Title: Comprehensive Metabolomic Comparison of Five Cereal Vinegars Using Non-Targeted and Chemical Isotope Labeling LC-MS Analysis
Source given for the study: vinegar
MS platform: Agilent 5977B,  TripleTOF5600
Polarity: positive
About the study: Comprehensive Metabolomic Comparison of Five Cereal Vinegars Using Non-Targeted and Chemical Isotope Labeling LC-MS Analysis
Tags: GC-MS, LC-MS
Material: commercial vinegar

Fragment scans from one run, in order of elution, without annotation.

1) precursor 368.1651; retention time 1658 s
93.0692, 75
101.0609, 78
115.0645, 167
182.0339, 105
201.0515, 166
228.0488, 235
239.0320, 843
257.0453, 999
279.0917, 520
350.1686, 437

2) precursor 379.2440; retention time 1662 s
149.0241, 8
160.9720, 41
200.9049, 18
204.9602, 101
207.0431, 9
237.1437, 30
237.1724, 77
248.9470, 123
279.1043, 32
279.1863, 43
295.1765, 67
379.2421, 999

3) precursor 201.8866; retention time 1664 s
55.9411, 229
56.9440, 648
67.0572, 301
82.0666, 417
84.0838, 169
84.9614, 226
101.9367, 650
114.9545, 723
119.9304, 269
122.9388, 204
127.0520, 207
128.0099, 208
146.0196, 297
184.1272, 999

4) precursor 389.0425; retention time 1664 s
73.0485, 227
129.0502, 67
207.0267, 104
248.9836, 72
249.9903, 72
250.9655, 130
251.9623, 275
266.9981, 289
268.0009, 849
270.8934, 97
282.0498, 126
356.0721, 999
356.0951, 62
372.1036, 114

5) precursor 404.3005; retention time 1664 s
81.0677, 113
135.1162, 315
137.1311, 110
147.1110, 136
161.1278, 119
177.1304, 112
217.0568, 234
261.0451, 181
279.2330, 391
280.2397, 141
314.1062, 166
363.1107, 125
369.2612, 999
386.0922, 110

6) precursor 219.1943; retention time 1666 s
56.9684, 532
85.0862, 244
91.0612, 84
136.9312, 412
155.0876, 439
201.1297, 999
203.1394, 627

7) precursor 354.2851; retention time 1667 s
55.0578, 75
57.0740, 61
59.0519, 700
87.0476, 263
89.0647, 87
101.0942, 190
103.0753, 999
105.0738, 63
163.1355, 104
175.1355, 27

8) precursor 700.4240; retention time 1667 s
89.0569, 22
121.0636, 13
133.0881, 93
177.1048, 61
207.0380, 66
223.0815, 80
255.1622, 37
683.3724, 91
683.3988, 184
700.4152, 999

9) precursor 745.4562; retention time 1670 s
105.0732, 42
121.0606, 34
131.0798, 18
173.0928, 41
177.1124, 103
191.1448, 29
224.1148, 31
225.1216, 108
270.1624, 68
295.1620, 71
624.3816, 103
728.4193, 306
728.4557, 181
745.4551, 999

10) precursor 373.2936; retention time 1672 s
73.0490, 427
180.9599, 145
224.9324, 94
250.9862, 304
251.9594, 93
252.9642, 472
266.9915, 124
267.0087, 335
268.0005, 200
268.9966, 999
283.0446, 304
355.0605, 137
357.0618, 390
357.0803, 195

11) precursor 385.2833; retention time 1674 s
81.0719, 18
98.9813, 39
149.1292, 24
197.0459, 27
207.0390, 85
313.1092, 139
376.0674, 114
385.2835, 999

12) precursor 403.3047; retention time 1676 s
67.0532, 104
145.1006, 306
181.1704, 257
185.0835, 259
243.2131, 198
261.2233, 411
275.0858, 422
279.2309, 999
295.0842, 896
297.2280, 438
297.2487, 329
313.0987, 461
356.9617, 360
385.0890, 387
